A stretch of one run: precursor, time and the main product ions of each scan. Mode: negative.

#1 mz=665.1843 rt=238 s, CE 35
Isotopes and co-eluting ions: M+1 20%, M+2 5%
- SMALL (≤ 10 %): 176.935, 220.142, 272.956
- MEDIUM (10–30 %): 134.047, 158.925, 318.119, 408.010
- LARGE (> 30 %): 96.969, 346.055, 665.181

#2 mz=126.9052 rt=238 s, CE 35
- SMALL (≤ 10 %): 55.019, 83.050, 117.146
- LARGE (> 30 %): 126.905

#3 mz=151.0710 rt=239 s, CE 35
- LARGE (> 30 %): 86.051, 88.067, 106.077, 151.070

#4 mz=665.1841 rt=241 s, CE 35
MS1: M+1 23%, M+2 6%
- SMALL (≤ 10 %): 134.047, 176.936, 272.956, 339.063, 570.235
- MEDIUM (10–30 %): 158.925, 318.120
- LARGE (> 30 %): 96.969, 346.055, 665.182

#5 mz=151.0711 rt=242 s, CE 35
- LARGE (> 30 %): 86.051, 88.067, 106.077, 151.070

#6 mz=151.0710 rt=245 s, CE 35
- LARGE (> 30 %): 86.051, 88.067, 106.077, 151.070

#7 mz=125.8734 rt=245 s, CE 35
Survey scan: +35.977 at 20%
- MEDIUM (10–30 %): 70.915, 104.976
- LARGE (> 30 %): 125.873

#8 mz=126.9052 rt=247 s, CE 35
- SMALL (≤ 10 %): 50.956, 76.904
- MEDIUM (10–30 %): 83.050
- LARGE (> 30 %): 126.905

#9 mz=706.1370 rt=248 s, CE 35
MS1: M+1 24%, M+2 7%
- SMALL (≤ 10 %): 176.937, 272.959
- MEDIUM (10–30 %): 134.048, 158.926, 261.098, 408.014
- LARGE (> 30 %): 96.970, 346.058, 359.076, 706.141

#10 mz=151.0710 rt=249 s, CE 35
- LARGE (> 30 %): 86.051, 88.067, 106.077, 151.070

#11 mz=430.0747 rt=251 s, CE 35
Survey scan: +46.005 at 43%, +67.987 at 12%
- SMALL (≤ 10 %): 176.012, 217.986, 221.009
- MEDIUM (10–30 %): 82.946, 127.944, 238.012
- LARGE (> 30 %): 126.936, 220.001, 222.017, 266.007

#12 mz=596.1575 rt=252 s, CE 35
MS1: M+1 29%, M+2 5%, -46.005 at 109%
- SMALL (≤ 10 %): 176.012, 217.985, 238.012, 340.078, 384.068
- MEDIUM (10–30 %): 126.936, 222.017
- LARGE (> 30 %): 220.001, 266.007, 386.083

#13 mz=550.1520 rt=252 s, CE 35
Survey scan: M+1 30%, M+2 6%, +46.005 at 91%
- SMALL (≤ 10 %): 126.936, 220.001, 369.057, 384.068
- LARGE (> 30 %): 386.083

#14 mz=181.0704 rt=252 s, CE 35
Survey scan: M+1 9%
- SMALL (≤ 10 %): 92.920, 107.046, 112.985, 164.043
- LARGE (> 30 %): 108.053, 120.053, 137.080, 181.070

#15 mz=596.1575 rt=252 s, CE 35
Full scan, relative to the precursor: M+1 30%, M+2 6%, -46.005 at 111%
- SMALL (≤ 10 %): 222.016, 385.070
- MEDIUM (10–30 %): 126.936, 220.001, 221.004, 238.012, 267.009
- LARGE (> 30 %): 266.006, 386.083, 387.086

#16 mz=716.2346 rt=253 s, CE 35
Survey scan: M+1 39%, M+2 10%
- SMALL (≤ 10 %): 126.937, 217.987, 220.003, 384.071
- LARGE (> 30 %): 386.087, 387.090

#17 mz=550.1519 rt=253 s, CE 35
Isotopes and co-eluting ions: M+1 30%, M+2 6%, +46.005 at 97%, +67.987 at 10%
- SMALL (≤ 10 %): 127.944, 310.021, 385.074, 415.109
- MEDIUM (10–30 %): 126.936, 165.075, 221.009, 403.087
- LARGE (> 30 %): 386.083, 387.087

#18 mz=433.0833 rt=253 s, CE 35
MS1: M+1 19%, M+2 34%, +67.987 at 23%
- MEDIUM (10–30 %): 84.946, 165.074, 174.989, 192.999, 205.010, 343.087
- LARGE (> 30 %): 202.995, 223.010, 251.016, 387.077

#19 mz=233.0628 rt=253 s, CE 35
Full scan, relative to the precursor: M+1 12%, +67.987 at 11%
- SMALL (≤ 10 %): 96.969, 99.945
- MEDIUM (10–30 %): 72.009
- LARGE (> 30 %): 148.048, 165.075

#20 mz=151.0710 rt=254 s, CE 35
- SMALL (≤ 10 %): 107.050
- LARGE (> 30 %): 86.051, 88.067, 106.077, 151.070

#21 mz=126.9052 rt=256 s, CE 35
- SMALL (≤ 10 %): 60.986, 61.968, 82.946, 83.050
- LARGE (> 30 %): 126.905

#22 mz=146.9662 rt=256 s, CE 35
- SMALL (≤ 10 %): 56.943
- MEDIUM (10–30 %): 58.959, 102.948
- LARGE (> 30 %): 61.988

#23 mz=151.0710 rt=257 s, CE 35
- LARGE (> 30 %): 86.051, 88.067, 106.077, 151.070

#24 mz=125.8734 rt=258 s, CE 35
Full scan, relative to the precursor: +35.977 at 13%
- LARGE (> 30 %): 52.018, 107.075, 125.873

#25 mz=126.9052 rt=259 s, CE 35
- SMALL (≤ 10 %): 55.019, 65.998, 83.050, 111.885
- LARGE (> 30 %): 126.905

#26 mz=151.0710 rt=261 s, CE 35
- SMALL (≤ 10 %): 109.040, 123.056
- LARGE (> 30 %): 86.051, 88.067, 106.077, 151.070

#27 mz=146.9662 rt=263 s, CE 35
- SMALL (≤ 10 %): 56.943, 59.013, 100.933
- MEDIUM (10–30 %): 58.959, 102.948
- LARGE (> 30 %): 61.988

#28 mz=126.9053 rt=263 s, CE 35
- SMALL (≤ 10 %): 52.902, 54.039, 55.019, 65.998, 71.014, 83.050, 101.941
- LARGE (> 30 %): 126.905

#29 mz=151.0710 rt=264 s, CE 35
- SMALL (≤ 10 %): 109.040, 133.059
- LARGE (> 30 %): 86.051, 88.067, 106.077, 151.070

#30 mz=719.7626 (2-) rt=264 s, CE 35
- SMALL (≤ 10 %): 124.040, 127.051, 149.625, 149.633, 711.255
- MEDIUM (10–30 %): 185.056, 291.098, 710.754
- LARGE (> 30 %): 128.035, 719.760

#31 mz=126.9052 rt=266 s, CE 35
- SMALL (≤ 10 %): 83.050, 102.978
- LARGE (> 30 %): 126.904

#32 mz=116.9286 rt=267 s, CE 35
- SMALL (≤ 10 %): 73.029
- LARGE (> 30 %): 99.925, 116.928

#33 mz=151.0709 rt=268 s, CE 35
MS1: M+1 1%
- LARGE (> 30 %): 86.051, 88.067, 106.077, 151.070

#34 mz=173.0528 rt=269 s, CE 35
- SMALL (≤ 10 %): 144.054
- MEDIUM (10–30 %): 104.062, 106.077
- LARGE (> 30 %): 146.070, 173.052

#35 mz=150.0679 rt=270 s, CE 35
- SMALL (≤ 10 %): 86.051
- MEDIUM (10–30 %): 88.067, 106.077
- LARGE (> 30 %): 85.048, 87.063, 105.074, 150.067

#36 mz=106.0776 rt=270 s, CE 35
- SMALL (≤ 10 %): 86.051, 88.067
- LARGE (> 30 %): 106.077

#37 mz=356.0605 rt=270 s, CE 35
- SMALL (≤ 10 %): 89.941, 161.004, 207.005, 223.000
- MEDIUM (10–30 %): 158.989, 235.028
- LARGE (> 30 %): 203.982, 205.997, 280.021, 356.060

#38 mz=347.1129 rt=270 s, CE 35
- SMALL (≤ 10 %): 88.067, 146.070
- MEDIUM (10–30 %): 106.077, 347.112
- LARGE (> 30 %): 151.070, 173.052

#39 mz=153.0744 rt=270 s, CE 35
- LARGE (> 30 %): 86.051, 88.067, 90.071, 106.077, 108.082, 153.075

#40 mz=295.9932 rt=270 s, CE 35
- MEDIUM (10–30 %): 89.941, 117.935, 159.997, 161.894, 204.990, 250.995
- LARGE (> 30 %): 158.989, 203.982, 205.997, 207.005

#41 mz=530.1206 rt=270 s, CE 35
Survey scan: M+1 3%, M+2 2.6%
- SMALL (≤ 10 %): 151.070, 203.982, 530.117
- MEDIUM (10–30 %): 205.997, 280.020
- LARGE (> 30 %): 356.059

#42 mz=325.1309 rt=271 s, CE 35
- SMALL (≤ 10 %): 88.067, 106.077, 146.069
- MEDIUM (10–30 %): 151.070
- LARGE (> 30 %): 173.052

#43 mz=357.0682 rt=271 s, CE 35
- SMALL (≤ 10 %): 178.007, 196.017
- MEDIUM (10–30 %): 104.062, 106.077, 223.000, 265.065, 312.074, 339.057
- LARGE (> 30 %): 267.081, 357.067

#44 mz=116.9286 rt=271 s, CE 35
- SMALL (≤ 10 %): 73.029
- LARGE (> 30 %): 99.925, 116.928

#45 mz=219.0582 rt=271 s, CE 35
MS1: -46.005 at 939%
- SMALL (≤ 10 %): 191.050
- MEDIUM (10–30 %): 88.067, 106.077, 146.070
- LARGE (> 30 %): 151.071, 173.052

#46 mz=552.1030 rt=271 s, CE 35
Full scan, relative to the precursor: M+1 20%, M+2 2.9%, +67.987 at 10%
- SMALL (≤ 10 %): 203.982, 223.000, 378.046, 379.049
- MEDIUM (10–30 %): 280.020
- LARGE (> 30 %): 205.997, 356.059, 552.101

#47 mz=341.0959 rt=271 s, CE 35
- SMALL (≤ 10 %): 178.029, 189.026, 249.093
- MEDIUM (10–30 %): 88.067, 106.077, 151.070
- LARGE (> 30 %): 207.027, 278.091, 323.084, 341.095

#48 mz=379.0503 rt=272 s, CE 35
- SMALL (≤ 10 %): 159.996, 162.012, 194.002, 334.057, 361.039
- MEDIUM (10–30 %): 178.007, 204.989
- LARGE (> 30 %): 207.005, 223.000, 379.049

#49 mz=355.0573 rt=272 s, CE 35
- MEDIUM (10–30 %): 158.988, 202.978, 234.023, 235.027
- LARGE (> 30 %): 203.981, 204.993, 205.997, 279.016, 280.020, 355.055

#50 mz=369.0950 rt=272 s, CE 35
- SMALL (≤ 10 %): 146.070
- LARGE (> 30 %): 173.052, 369.093

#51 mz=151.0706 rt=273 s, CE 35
- LARGE (> 30 %): 86.051, 88.067, 106.077, 151.070

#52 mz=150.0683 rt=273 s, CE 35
- SMALL (≤ 10 %): 86.051
- MEDIUM (10–30 %): 88.067, 106.077
- LARGE (> 30 %): 85.048, 87.063, 105.074, 150.067

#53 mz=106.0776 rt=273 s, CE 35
- SMALL (≤ 10 %): 65.014, 65.068, 86.051, 88.067, 90.009
- LARGE (> 30 %): 106.077

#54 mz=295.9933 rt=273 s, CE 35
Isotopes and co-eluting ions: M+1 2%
- SMALL (≤ 10 %): 117.935
- MEDIUM (10–30 %): 89.941, 159.996, 161.004, 204.990, 250.995
- LARGE (> 30 %): 158.989, 203.982, 205.997, 207.005

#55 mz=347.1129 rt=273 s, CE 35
- SMALL (≤ 10 %): 88.067, 106.077, 146.070
- MEDIUM (10–30 %): 347.111
- LARGE (> 30 %): 151.070, 173.052

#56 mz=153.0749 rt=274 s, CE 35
- SMALL (≤ 10 %): 75.005
- MEDIUM (10–30 %): 68.996, 86.051, 104.996, 132.990
- LARGE (> 30 %): 88.067, 90.071, 106.077, 108.081, 153.075

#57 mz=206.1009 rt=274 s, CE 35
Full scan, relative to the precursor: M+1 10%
- SMALL (≤ 10 %): 57.046, 95.025
- MEDIUM (10–30 %): 125.873, 148.048
- LARGE (> 30 %): 92.058, 96.033, 188.091, 206.101

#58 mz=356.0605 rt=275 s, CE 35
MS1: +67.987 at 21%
- SMALL (≤ 10 %): 80.968, 224.861, 268.851
- MEDIUM (10–30 %): 235.027, 240.854
- LARGE (> 30 %): 158.989, 203.981, 205.997, 280.020, 356.059

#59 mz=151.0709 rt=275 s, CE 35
- LARGE (> 30 %): 86.051, 88.067, 106.077, 151.070

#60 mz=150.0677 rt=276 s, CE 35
- SMALL (≤ 10 %): 94.059, 126.888
- MEDIUM (10–30 %): 86.051, 88.067, 106.077
- LARGE (> 30 %): 85.048, 87.063, 105.074, 150.067

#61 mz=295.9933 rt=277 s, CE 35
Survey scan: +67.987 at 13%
- SMALL (≤ 10 %): 66.911
- MEDIUM (10–30 %): 89.941, 161.004, 204.990, 223.004, 250.994
- LARGE (> 30 %): 158.988, 203.981, 205.997, 207.005

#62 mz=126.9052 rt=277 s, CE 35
- SMALL (≤ 10 %): 83.050, 84.008
- LARGE (> 30 %): 126.904

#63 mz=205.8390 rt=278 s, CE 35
- SMALL (≤ 10 %): 126.881, 148.048, 161.850
- MEDIUM (10–30 %): 96.033, 160.842, 188.091
- LARGE (> 30 %): 92.058, 125.873

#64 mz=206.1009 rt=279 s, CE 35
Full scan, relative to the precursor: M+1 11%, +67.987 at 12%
- SMALL (≤ 10 %): 148.048, 161.849
- MEDIUM (10–30 %): 92.058, 96.033, 160.842, 188.091, 206.101
- LARGE (> 30 %): 125.873

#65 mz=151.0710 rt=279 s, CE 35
- LARGE (> 30 %): 86.051, 88.067, 106.077, 151.070

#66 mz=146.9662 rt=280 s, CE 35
- SMALL (≤ 10 %): 56.943, 59.013, 102.948
- MEDIUM (10–30 %): 58.959
- LARGE (> 30 %): 61.988

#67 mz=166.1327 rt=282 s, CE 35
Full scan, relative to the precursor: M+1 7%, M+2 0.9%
- SMALL (≤ 10 %): 122.142
- MEDIUM (10–30 %): 166.132
- LARGE (> 30 %): 124.121

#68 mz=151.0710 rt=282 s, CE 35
- LARGE (> 30 %): 86.051, 88.067, 106.077, 151.070

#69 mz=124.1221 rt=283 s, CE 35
- SMALL (≤ 10 %): 67.082
- MEDIUM (10–30 %): 75.898, 96.045, 105.936
- LARGE (> 30 %): 87.925, 124.122

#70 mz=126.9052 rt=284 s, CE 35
- SMALL (≤ 10 %): 82.946, 83.050, 97.116
- LARGE (> 30 %): 126.905

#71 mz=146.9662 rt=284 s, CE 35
- SMALL (≤ 10 %): 56.943, 59.013
- MEDIUM (10–30 %): 58.959, 102.948
- LARGE (> 30 %): 61.988

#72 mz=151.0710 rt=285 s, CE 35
- LARGE (> 30 %): 86.051, 88.067, 106.077, 151.071

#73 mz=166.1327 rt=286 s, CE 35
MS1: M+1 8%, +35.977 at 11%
- SMALL (≤ 10 %): 94.082, 122.142
- MEDIUM (10–30 %): 121.904, 166.132
- LARGE (> 30 %): 124.121

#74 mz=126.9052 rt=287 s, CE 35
- SMALL (≤ 10 %): 55.019, 83.050, 94.038
- LARGE (> 30 %): 126.905

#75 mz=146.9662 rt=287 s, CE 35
- SMALL (≤ 10 %): 56.943, 59.014
- MEDIUM (10–30 %): 58.959, 102.948
- LARGE (> 30 %): 61.988

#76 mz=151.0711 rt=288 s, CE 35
- LARGE (> 30 %): 86.051, 88.067, 106.077, 151.070

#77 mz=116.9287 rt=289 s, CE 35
- SMALL (≤ 10 %): 59.014, 73.029
- LARGE (> 30 %): 100.926

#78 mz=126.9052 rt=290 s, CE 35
- SMALL (≤ 10 %): 69.097, 71.100, 71.935, 83.050
- LARGE (> 30 %): 126.905

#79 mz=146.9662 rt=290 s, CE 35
- SMALL (≤ 10 %): 56.943, 68.995, 102.948
- MEDIUM (10–30 %): 58.959
- LARGE (> 30 %): 61.988

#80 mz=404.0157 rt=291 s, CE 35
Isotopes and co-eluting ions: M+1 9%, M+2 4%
- LARGE (> 30 %): 79.000, 102.949, 146.938, 190.236, 235.913, 272.238, 277.735, 336.178, 364.420, 404.014

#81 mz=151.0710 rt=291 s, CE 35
- LARGE (> 30 %): 86.051, 88.067, 106.077, 151.071

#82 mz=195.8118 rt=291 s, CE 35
- SMALL (≤ 10 %): 113.021, 130.992
- LARGE (> 30 %): 160.842, 195.811

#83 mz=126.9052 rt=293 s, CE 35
- SMALL (≤ 10 %): 55.019, 75.046, 81.034, 83.050, 119.153
- LARGE (> 30 %): 126.905

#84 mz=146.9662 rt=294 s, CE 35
- SMALL (≤ 10 %): 56.943, 59.014
- MEDIUM (10–30 %): 58.959, 102.948
- LARGE (> 30 %): 61.988

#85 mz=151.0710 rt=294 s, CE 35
- LARGE (> 30 %): 86.051, 88.067, 106.077, 151.071

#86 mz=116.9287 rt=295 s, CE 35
- SMALL (≤ 10 %): 73.029
- LARGE (> 30 %): 100.925

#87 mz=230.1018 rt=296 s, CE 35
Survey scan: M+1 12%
- SMALL (≤ 10 %): 185.884
- LARGE (> 30 %): 81.045

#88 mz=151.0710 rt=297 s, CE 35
- LARGE (> 30 %): 86.051, 88.067, 106.077, 151.070

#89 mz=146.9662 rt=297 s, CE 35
- SMALL (≤ 10 %): 56.943, 102.948
- MEDIUM (10–30 %): 58.959
- LARGE (> 30 %): 61.988

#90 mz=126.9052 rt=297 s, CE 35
- SMALL (≤ 10 %): 83.050, 98.038, 111.074
- LARGE (> 30 %): 126.905

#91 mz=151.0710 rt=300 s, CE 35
- LARGE (> 30 %): 86.051, 88.067, 106.077, 151.070

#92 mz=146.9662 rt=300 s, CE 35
- SMALL (≤ 10 %): 56.943, 102.948
- MEDIUM (10–30 %): 58.959
- LARGE (> 30 %): 61.988

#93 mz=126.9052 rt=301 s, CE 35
- SMALL (≤ 10 %): 63.900, 83.050, 99.019
- LARGE (> 30 %): 126.905

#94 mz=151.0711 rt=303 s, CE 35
- LARGE (> 30 %): 86.051, 88.067, 106.077, 151.070

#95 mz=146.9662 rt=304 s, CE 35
- SMALL (≤ 10 %): 102.948
- MEDIUM (10–30 %): 58.959
- LARGE (> 30 %): 61.988

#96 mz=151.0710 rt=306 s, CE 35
- LARGE (> 30 %): 86.051, 88.067, 106.077, 151.070

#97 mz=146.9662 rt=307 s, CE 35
- SMALL (≤ 10 %): 102.948
- MEDIUM (10–30 %): 58.959
- LARGE (> 30 %): 61.988

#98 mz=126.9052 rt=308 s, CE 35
- SMALL (≤ 10 %): 50.007, 55.019, 83.050, 85.915
- LARGE (> 30 %): 126.905

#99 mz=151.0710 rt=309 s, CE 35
- LARGE (> 30 %): 86.051, 88.067, 106.077, 151.070

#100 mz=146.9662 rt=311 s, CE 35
- SMALL (≤ 10 %): 56.943
- MEDIUM (10–30 %): 58.959, 102.948
- LARGE (> 30 %): 61.988

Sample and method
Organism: Homo sapiens
Instrument: Thermo Orbitrap Fusion Lumos Tribrid
Study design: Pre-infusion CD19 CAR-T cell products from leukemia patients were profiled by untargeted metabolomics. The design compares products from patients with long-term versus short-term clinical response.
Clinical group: leukemia
Material: pre-infusion CD19 CAR-T cells
Method: reversed-phase negative mode
This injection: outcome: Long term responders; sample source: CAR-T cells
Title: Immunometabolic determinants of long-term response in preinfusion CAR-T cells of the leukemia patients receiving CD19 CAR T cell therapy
